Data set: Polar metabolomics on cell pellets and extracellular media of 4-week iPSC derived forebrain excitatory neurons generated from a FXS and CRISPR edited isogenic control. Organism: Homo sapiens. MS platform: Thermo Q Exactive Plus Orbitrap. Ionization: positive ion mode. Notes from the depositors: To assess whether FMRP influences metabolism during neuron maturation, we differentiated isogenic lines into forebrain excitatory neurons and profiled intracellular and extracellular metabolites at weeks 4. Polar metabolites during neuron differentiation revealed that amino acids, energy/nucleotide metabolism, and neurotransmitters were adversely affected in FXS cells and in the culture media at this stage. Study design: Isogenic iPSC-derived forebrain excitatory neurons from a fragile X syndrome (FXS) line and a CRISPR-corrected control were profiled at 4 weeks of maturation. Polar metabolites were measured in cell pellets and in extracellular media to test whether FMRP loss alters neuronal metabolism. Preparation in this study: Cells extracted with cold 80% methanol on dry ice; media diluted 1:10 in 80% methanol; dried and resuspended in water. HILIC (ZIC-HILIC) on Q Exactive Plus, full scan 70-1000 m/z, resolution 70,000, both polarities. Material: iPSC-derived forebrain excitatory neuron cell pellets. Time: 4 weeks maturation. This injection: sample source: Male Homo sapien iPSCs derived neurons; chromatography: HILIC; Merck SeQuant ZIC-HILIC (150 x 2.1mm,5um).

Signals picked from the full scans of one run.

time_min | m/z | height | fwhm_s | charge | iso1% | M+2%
5.92 | 111.092 | 1.4e6 | 19 | 1 | 8 | -
5.92 | 115.123 | 1.2e6 | 66 | - | - | -
5.94 | 74.097 | 6.6e6 | 32 | - | - | -
5.94 | 113.108 | 2.7e6 | 30 | - | - | -
5.97 | 206.104 | 5.0e6 | 23 | 1 | 10 | -
5.97 | 130.159 | 3.6e6 | 20 | 1 | 9 | -
5.97 | 127.050 | 1.5e6 | 6 | - | - | -
5.97 | 136.062 | 1.4e6 | 47 | - | - | -
5.97 | 100.113 | 1.3e6 | 29 | - | - | -
5.99 | 171.149 | 3.2e6 | 7 | - | - | -
5.99 | 157.061 | 1.3e6 | 22 | 1 | 7 | -
6.02 | 72.081 | 3.4e6 | 14 | - | - | -
6.09 | 72.081 | 1.2e7 | 7 | - | - | -
6.09 | 111.092 | 1.4e6 | 14 | - | - | -
6.11 | 88.076 | 4.9e6 | 67 | - | - | -
6.14 | 122.072 | 1.0e6 | 14 | - | - | -
6.19 | 127.050 | 8.4e6 | 16 | 1 | 5 | -
6.19 | 104.071 | 1.2e6 | 54 | 1 | 6 | -
6.21 | 171.113 | 3.1e6 | 31 | - | - | -
6.21 | 81.045 | 1.6e6 | 14 | 1 | 6 | -
6.21 | 282.120 | 1.2e6 | 14 | 1 | 13 | -
6.21 | 162.050 | 1.1e6 | 11 | - | - | -
6.28 | 118.086 | 1.3e8 | 16 | 1 | 0 | 1
6.28 | 72.081 | 5.4e7 | 6 | 1 | 5 | -
6.28 | 119.090 | 7.4e6 | 16 | 1 | 2 | -
6.28 | 159.113 | 2.0e6 | 17 | 1 | 9 | -
6.28 | 123.103 | 1.6e6 | 14 | - | - | -
6.33 | 72.081 | 5.2e7 | 17 | 1 | 5 | -
6.38 | 116.066 | 5.7e6 | 16 | - | - | -
6.38 | 86.097 | 2.4e6 | 47 | - | - | -
6.42 | 116.079 | 3.0e6 | 26 | - | - | -
6.45 | 337.179 | 1.9e6 | 33 | - | - | -
6.47 | 310.107 | 1.2e6 | 20 | - | - | -
6.47 | 192.576 | 9.1e5 | 20 | - | - | -
6.49 | 116.067 | 1.1e7 | 14 | - | - | -
6.49 | 116.083 | 1.9e6 | 18 | - | - | -
6.49 | 116.030 | 1.8e6 | 9 | - | - | -
6.49 | 116.111 | 1.7e6 | 17 | - | - | -
6.52 | 368.167 | 4.2e6 | 21 | 1 | 32 | 26
6.52 | 116.062 | 3.6e6 | 18 | - | - | -
6.52 | 116.078 | 3.4e6 | 18 | 1 | 12 | 11
6.52 | 116.058 | 2.8e6 | 7 | - | - | -
6.54 | 157.097 | 1.1e7 | 23 | 1 | 9 | -
6.54 | 160.035 | 3.4e6 | 24 | - | - | -
6.54 | 138.053 | 2.8e6 | 23 | - | - | -
6.54 | 98.060 | 1.1e6 | 23 | - | - | -
6.54 | 384.144 | 1.0e6 | 20 | - | - | -
6.57 | 116.071 | 1.6e9 | 23 | 1 | 0 | -
6.57 | 117.074 | 9.5e7 | 23 | 1 | 8 | -
6.57 | 70.066 | 8.3e7 | 16 | 1 | 8 | -
6.59 | 121.088 | 5.6e6 | 23 | - | - | -
6.59 | 244.098 | 1.4e6 | 31 | - | - | -
6.61 | 116.074 | 9.3e6 | 21 | 1 | 4 | 80
6.61 | 116.076 | 4.4e6 | 21 | 1 | 9 | 9
6.61 | 234.077 | 3.9e6 | 70 | - | - | -
6.61 | 116.031 | 2.5e6 | 11 | - | - | -
6.61 | 116.059 | 2.3e6 | 11 | - | - | -
6.64 | 116.084 | 2.5e6 | 21 | - | - | -
6.66 | 70.066 | 7.3e7 | 7 | 1 | 9 | -
6.66 | 182.081 | 7.2e6 | 19 | - | - | -
6.66 | 116.111 | 2.3e6 | 13 | - | - | -
6.66 | 250.051 | 2.2e6 | 39 | - | - | -
6.66 | 136.076 | 2.1e6 | 19 | - | - | -
6.66 | 165.055 | 1.8e6 | 17 | 1 | 15 | -
6.66 | 188.101 | 9.6e5 | 19 | - | - | -
6.68 | 116.068 | 7.8e6 | 10 | - | - | -
6.68 | 116.031 | 9.7e5 | 6 | - | - | -
6.73 | 118.076 | 4.5e6 | 7 | - | - | -
6.73 | 104.107 | 1.8e6 | 29 | - | - | -
6.78 | 113.108 | 3.2e6 | 36 | - | - | -
6.78 | 117.068 | 2.4e6 | 6 | - | - | -
6.78 | 90.092 | 1.8e6 | 14 | - | - | -
6.80 | 163.116 | 7.1e6 | 7 | - | - | -
6.80 | 74.097 | 6.8e6 | 19 | - | - | -
6.80 | 72.081 | 3.4e6 | 46 | - | - | -
6.85 | 70.066 | 7.0e6 | 14 | - | - | -
6.85 | 146.118 | 1.3e6 | 9 | - | - | -
6.88 | 229.155 | 1.3e6 | 16 | - | - | -
6.90 | 144.982 | 1.1e6 | 20 | - | - | -
6.92 | 122.081 | 4.8e6 | 10 | 1 | 4 | -
6.92 | 88.076 | 4.8e6 | 9 | 1 | 5 | -
6.92 | 118.123 | 1.5e6 | 9 | 1 | 8 | -
6.92 | 162.118 | 1.0e6 | 13 | - | - | -
6.95 | 128.954 | 1.1e6 | 13 | - | - | -
6.97 | 162.113 | 2.1e8 | 17 | 1 | 8 | 1
6.97 | 74.097 | 6.8e6 | 6 | - | - | -
6.97 | 171.149 | 3.3e6 | 73 | - | - | -
6.97 | 130.159 | 2.0e6 | 14 | 1 | 13 | -
6.97 | 115.123 | 1.2e6 | 13 | - | - | -
6.97 | 114.092 | 9.9e5 | 45 | 1 | 10 | -
6.97 | 173.092 | 9.4e5 | 22 | 1 | 8 | 8
6.97 | 123.041 | 9.1e5 | 24 | 1 | 12 | 17
7.00 | 100.113 | 1.1e6 | 52 | - | - | -
7.02 | 198.089 | 2.1e6 | 13 | 1 | 7 | -
7.09 | 88.076 | 4.8e6 | 19 | - | - | -
7.09 | 166.053 | 1.6e6 | 7 | 1 | 7 | -
7.12 | 113.108 | 3.3e6 | 63 | - | - | -
7.14 | 74.097 | 6.8e6 | 12 | - | - | -
7.14 | 111.092 | 1.6e6 | 25 | - | - | -
7.14 | 276.196 | 9.9e5 | 46 | 1 | 18 | -
